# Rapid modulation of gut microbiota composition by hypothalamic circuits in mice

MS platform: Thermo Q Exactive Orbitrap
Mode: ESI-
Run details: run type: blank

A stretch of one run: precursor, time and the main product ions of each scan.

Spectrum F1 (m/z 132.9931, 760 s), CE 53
|mz|I(rel)|
|---:|---:|
|63.0386|14|
|68.9958|100|
|102.8708|17|
|112.9870|32|

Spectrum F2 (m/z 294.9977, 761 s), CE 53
|mz|I(rel)|
|---:|---:|
|59.0368|26|
|74.0243|79|
|81.0328|32|
|85.8768|31|
|91.9917|100|
|159.0236|54|
|201.1522|35|
|228.7962|36|

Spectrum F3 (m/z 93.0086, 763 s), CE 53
|mz|I(rel)|
|---:|---:|
|56.2220|50|
|63.6340|58|
|65.0145|71|
|68.9709|60|
|78.2747|61|
|93.0107|100|

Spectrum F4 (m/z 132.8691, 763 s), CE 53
|mz|I(rel)|
|---:|---:|
|62.9669|4|
|68.9959|39|
|91.9903|6|
|132.8692|100|

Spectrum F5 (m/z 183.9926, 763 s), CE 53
|mz|I(rel)|
|---:|---:|
|68.9959|100|
|69.9993|50|
|83.0551|7|
|91.9894|11|
|91.9944|10|
|112.9871|9|
|113.9904|21|
|137.9065|11|

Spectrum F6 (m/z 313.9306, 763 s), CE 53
|mz|I(rel)|
|---:|---:|
|61.9883|100|
|65.1638|3|
|76.8592|3|
|83.3077|3|
|89.1569|4|
|126.1260|3|
|176.4483|3|

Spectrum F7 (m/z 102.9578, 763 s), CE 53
|mz|I(rel)|
|---:|---:|
|57.2865|38|
|61.9885|100|
|72.5561|41|
|77.1469|47|
|82.4434|38|
|90.0602|41|

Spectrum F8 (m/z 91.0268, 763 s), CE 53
|mz|I(rel)|
|---:|---:|
|51.9069|89|
|54.6094|92|
|58.0728|90|
|60.2832|93|
|66.9307|100|

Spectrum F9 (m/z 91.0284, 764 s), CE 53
|mz|I(rel)|
|---:|---:|
|51.1893|80|
|58.1648|78|
|62.8591|72|
|65.5292|65|
|70.3763|77|
|86.9527|100|

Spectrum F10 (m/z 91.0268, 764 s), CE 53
|mz|I(rel)|
|---:|---:|
|50.2317|92|
|60.2684|94|
|63.0101|100|
|67.8627|96|

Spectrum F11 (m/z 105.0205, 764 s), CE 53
|mz|I(rel)|
|---:|---:|
|54.2088|9|
|59.0138|100|
|72.7131|8|
|77.6528|11|
|86.6971|11|
|91.9927|19|
|94.9286|10|

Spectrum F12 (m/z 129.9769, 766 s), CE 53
|mz|I(rel)|
|---:|---:|
|61.9883|100|

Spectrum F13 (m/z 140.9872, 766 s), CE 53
|mz|I(rel)|
|---:|---:|
|68.9958|100|
|76.9704|67|
|91.9891|74|
|96.9420|62|

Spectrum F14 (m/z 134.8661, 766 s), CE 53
|mz|I(rel)|
|---:|---:|
|55.6044|3|
|56.4997|3|
|59.5282|4|
|59.6026|3|
|70.4907|4|
|93.9609|3|
|126.6384|4|
|134.8667|100|

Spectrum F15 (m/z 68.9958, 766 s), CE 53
|mz|I(rel)|
|---:|---:|
|61.4653|100|

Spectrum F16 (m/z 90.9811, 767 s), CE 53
|mz|I(rel)|
|---:|---:|
|53.0778|75|
|56.0628|72|
|58.8642|84|
|64.5247|92|
|70.4875|75|
|86.0011|100|

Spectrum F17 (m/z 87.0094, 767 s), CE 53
|mz|I(rel)|
|---:|---:|
|51.9881|68|
|60.0448|72|
|81.0371|78|
|87.0096|100|

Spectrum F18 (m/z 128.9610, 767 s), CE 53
|mz|I(rel)|
|---:|---:|
|50.0244|10|
|54.0639|13|
|84.9439|100|
|91.9923|13|
|99.1029|13|

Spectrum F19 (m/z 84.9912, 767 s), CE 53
|mz|I(rel)|
|---:|---:|
|50.9242|25|
|84.9913|100|

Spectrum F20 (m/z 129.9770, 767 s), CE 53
|mz|I(rel)|
|---:|---:|
|61.9884|100|
|86.9409|10|
|91.9885|19|
|91.9935|19|

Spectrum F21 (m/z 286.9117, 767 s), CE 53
|mz|I(rel)|
|---:|---:|
|68.9959|100|
|91.9885|23|
|91.9941|24|
|94.8775|10|
|154.9488|20|
|214.9147|66|

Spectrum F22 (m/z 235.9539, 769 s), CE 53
|mz|I(rel)|
|---:|---:|
|61.9883|100|

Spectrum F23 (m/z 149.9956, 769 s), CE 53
|mz|I(rel)|
|---:|---:|
|71.9119|38|
|74.9488|37|
|91.9897|83|
|91.9949|35|
|102.0019|37|
|149.9960|100|

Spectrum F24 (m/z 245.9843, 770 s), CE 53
|mz|I(rel)|
|---:|---:|
|61.9883|100|

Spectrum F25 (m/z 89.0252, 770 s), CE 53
|mz|I(rel)|
|---:|---:|
|54.2158|5|
|74.9904|5|
|85.3097|6|
|89.0251|100|

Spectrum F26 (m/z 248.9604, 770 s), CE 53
|mz|I(rel)|
|---:|---:|
|77.9561|43|
|91.9919|100|
|94.0408|42|
|112.9876|45|
|123.1328|44|
|126.8344|40|
|129.8245|48|

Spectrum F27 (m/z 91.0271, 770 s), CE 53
|mz|I(rel)|
|---:|---:|
|50.1479|71|
|54.1863|74|
|58.5571|100|
|87.9779|89|

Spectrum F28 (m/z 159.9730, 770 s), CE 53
|mz|I(rel)|
|---:|---:|
|61.9883|100|
|66.6009|3|
|89.3199|3|
|118.9819|4|
|128.8080|3|
|145.7845|4|

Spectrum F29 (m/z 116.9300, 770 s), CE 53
|mz|I(rel)|
|---:|---:|
|70.0945|18|
|71.0506|17|
|91.9928|24|
|97.1313|19|
|99.9269|100|
|116.9299|52|

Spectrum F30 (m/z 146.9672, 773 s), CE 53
|mz|I(rel)|
|---:|---:|
|61.9883|100|

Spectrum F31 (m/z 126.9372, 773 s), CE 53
|mz|I(rel)|
|---:|---:|
|55.6520|7|
|66.5128|6|
|82.9465|100|
|91.9932|10|
|111.2152|8|

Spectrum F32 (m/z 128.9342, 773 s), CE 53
|mz|I(rel)|
|---:|---:|
|53.8991|9|
|62.9882|9|
|67.0731|8|
|84.9437|100|
|95.0390|9|

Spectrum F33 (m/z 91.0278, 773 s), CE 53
|mz|I(rel)|
|---:|---:|
|53.9225|91|
|62.9149|92|
|67.0731|100|
|70.1022|95|

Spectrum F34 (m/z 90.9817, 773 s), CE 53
|mz|I(rel)|
|---:|---:|
|52.9064|87|
|75.4191|81|
|79.0858|100|
|80.0898|90|

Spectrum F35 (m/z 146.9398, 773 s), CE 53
|mz|I(rel)|
|---:|---:|
|61.9883|100|

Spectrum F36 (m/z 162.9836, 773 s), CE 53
|mz|I(rel)|
|---:|---:|
|91.9896|73|
|108.8447|63|
|118.9944|100|
|152.9264|59|
|159.0670|57|

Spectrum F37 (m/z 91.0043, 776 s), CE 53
|mz|I(rel)|
|---:|---:|
|59.9470|78|
|65.5927|83|
|77.6126|100|
|83.8866|81|

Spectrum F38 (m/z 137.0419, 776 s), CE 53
|mz|I(rel)|
|---:|---:|
|60.8924|11|
|74.0242|19|
|85.9275|12|
|91.9908|22|
|92.0482|100|
|93.0354|26|
|119.0185|17|
|137.0422|35|

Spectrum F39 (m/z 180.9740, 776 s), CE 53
|mz|I(rel)|
|---:|---:|
|60.9957|43|
|83.0258|100|
|91.9925|79|
|92.9207|77|
|112.9867|57|

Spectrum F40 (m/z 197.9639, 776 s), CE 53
|mz|I(rel)|
|---:|---:|
|61.9883|100|
|65.9013|3|
|68.9959|24|
|91.9913|5|
|103.9777|9|
|195.1306|3|

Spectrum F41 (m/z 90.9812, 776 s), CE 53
|mz|I(rel)|
|---:|---:|
|52.8744|98|
|58.1304|79|
|68.8189|84|
|71.7194|100|
|81.8439|90|

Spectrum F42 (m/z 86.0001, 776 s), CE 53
|mz|I(rel)|
|---:|---:|
|50.2856|10|
|61.5198|12|
|68.5211|13|
|72.2348|12|
|72.2442|13|
|74.1978|12|
|74.7341|13|
|86.0001|100|

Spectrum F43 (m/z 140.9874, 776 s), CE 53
|mz|I(rel)|
|---:|---:|
|75.0090|100|
|76.9703|80|
|91.9906|70|
|101.0232|75|
|130.8302|72|

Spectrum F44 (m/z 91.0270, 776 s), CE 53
|mz|I(rel)|
|---:|---:|
|50.4354|79|
|64.2639|100|

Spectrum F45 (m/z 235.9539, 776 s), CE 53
|mz|I(rel)|
|---:|---:|
|57.0735|4|
|61.9884|100|
|65.9585|4|
|77.0488|4|
|91.9896|7|
|91.9946|5|
|221.9593|5|

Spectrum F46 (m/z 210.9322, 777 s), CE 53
|mz|I(rel)|
|---:|---:|
|68.9958|100|
|91.9920|19|
|104.8772|16|
|152.9799|14|

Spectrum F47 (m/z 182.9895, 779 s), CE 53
|mz|I(rel)|
|---:|---:|
|68.9958|100|
|112.9871|27|

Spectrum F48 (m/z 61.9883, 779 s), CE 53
|mz|I(rel)|
|---:|---:|
|61.9883|100|

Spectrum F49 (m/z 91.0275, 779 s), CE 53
|mz|I(rel)|
|---:|---:|
|63.5099|79|
|79.8434|100|
|83.7556|93|

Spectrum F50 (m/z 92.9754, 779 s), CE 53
|mz|I(rel)|
|---:|---:|
|65.0147|100|
|92.9754|55|

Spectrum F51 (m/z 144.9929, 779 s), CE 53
|mz|I(rel)|
|---:|---:|
|78.9662|79|
|80.9963|100|
|91.9912|40|
|98.9723|53|

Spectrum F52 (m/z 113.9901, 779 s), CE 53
|mz|I(rel)|
|---:|---:|
|59.0959|33|
|68.9960|100|
|69.9993|62|
|73.4910|33|
|86.1000|31|
|106.4555|37|

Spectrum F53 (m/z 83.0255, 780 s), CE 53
|mz|I(rel)|
|---:|---:|
|50.8608|8|
|54.7080|8|
|57.3612|8|
|83.0256|100|

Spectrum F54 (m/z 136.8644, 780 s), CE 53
|mz|I(rel)|
|---:|---:|
|52.0253|10|
|74.0239|15|
|92.0483|87|
|93.0355|28|
|136.8643|100|

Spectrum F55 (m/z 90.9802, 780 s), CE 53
|mz|I(rel)|
|---:|---:|
|57.1804|100|
|72.8835|99|

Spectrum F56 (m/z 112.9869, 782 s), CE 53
|mz|I(rel)|
|---:|---:|
|68.9958|100|
|112.9870|4|

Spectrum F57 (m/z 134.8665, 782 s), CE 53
|mz|I(rel)|
|---:|---:|
|89.0245|4|
|104.0339|4|
|128.8887|4|
|131.0094|4|
|134.8668|100|

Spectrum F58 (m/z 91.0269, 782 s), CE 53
|mz|I(rel)|
|---:|---:|
|51.2853|73|
|52.8345|79|
|55.4820|85|
|55.9017|81|
|73.3258|100|

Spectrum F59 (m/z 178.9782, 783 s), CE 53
|mz|I(rel)|
|---:|---:|
|84.9911|100|
|91.9904|34|
|94.0665|11|
|142.0017|11|

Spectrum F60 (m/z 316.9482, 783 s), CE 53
|mz|I(rel)|
|---:|---:|
|61.9883|96|
|91.9908|98|
|92.9209|100|
|112.9869|97|
|163.8597|75|
|167.1916|75|
|218.8733|62|

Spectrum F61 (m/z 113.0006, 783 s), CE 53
|mz|I(rel)|
|---:|---:|
|68.9958|100|

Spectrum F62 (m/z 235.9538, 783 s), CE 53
|mz|I(rel)|
|---:|---:|
|59.5562|5|
|61.9883|100|
|63.4298|6|
|67.4356|6|
|91.9890|9|
|146.8329|7|
|167.7772|6|

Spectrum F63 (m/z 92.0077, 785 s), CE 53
|mz|I(rel)|
|---:|---:|
|66.4511|79|
|82.3583|100|
|85.4826|83|

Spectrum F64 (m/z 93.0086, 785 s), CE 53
|mz|I(rel)|
|---:|---:|
|91.9911|99|
|93.0104|100|

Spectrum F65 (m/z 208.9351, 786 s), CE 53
|mz|I(rel)|
|---:|---:|
|57.6130|42|
|67.3883|45|
|68.9960|100|
|96.7779|49|

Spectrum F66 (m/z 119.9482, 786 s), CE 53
|mz|I(rel)|
|---:|---:|
|60.0621|4|
|61.9883|100|
|66.0386|5|
|91.9902|14|

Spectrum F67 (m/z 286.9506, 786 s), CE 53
|mz|I(rel)|
|---:|---:|
|56.9641|8|
|68.9959|100|
|112.9873|13|
|154.9488|15|
|214.9149|59|
|232.9253|16|

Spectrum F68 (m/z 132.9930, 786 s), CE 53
|mz|I(rel)|
|---:|---:|
|54.6344|12|
|57.0453|11|
|58.7948|12|
|68.9959|100|
|92.5700|14|
|123.4535|13|

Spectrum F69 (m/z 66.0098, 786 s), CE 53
|mz|I(rel)|
|---:|---:|
|64.8233|3|
|66.0098|100|

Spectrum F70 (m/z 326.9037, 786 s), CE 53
|mz|I(rel)|
|---:|---:|
|53.0160|26|
|58.9589|43|
|87.9261|100|
|88.0399|30|
|91.9894|48|
|102.9500|68|
|115.1227|32|
|116.0048|32|
|146.9397|34|
|322.6861|34|

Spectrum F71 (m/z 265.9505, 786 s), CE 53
|mz|I(rel)|
|---:|---:|
|61.9884|100|
|68.9245|10|
|80.0461|11|
|88.0295|11|
|91.9914|29|
|170.9151|11|

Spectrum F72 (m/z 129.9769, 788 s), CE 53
|mz|I(rel)|
|---:|---:|
|61.9884|100|

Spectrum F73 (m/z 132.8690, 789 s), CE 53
|mz|I(rel)|
|---:|---:|
|68.9959|40|
|91.9892|6|
|112.9870|9|
|122.9459|5|
|132.8692|100|

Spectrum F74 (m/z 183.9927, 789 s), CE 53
|mz|I(rel)|
|---:|---:|
|68.9958|100|
|69.9991|53|
|71.0174|7|
|88.9202|6|
|91.9888|15|
|91.9941|8|
|112.9874|10|
|113.9904|24|
|137.9067|9|
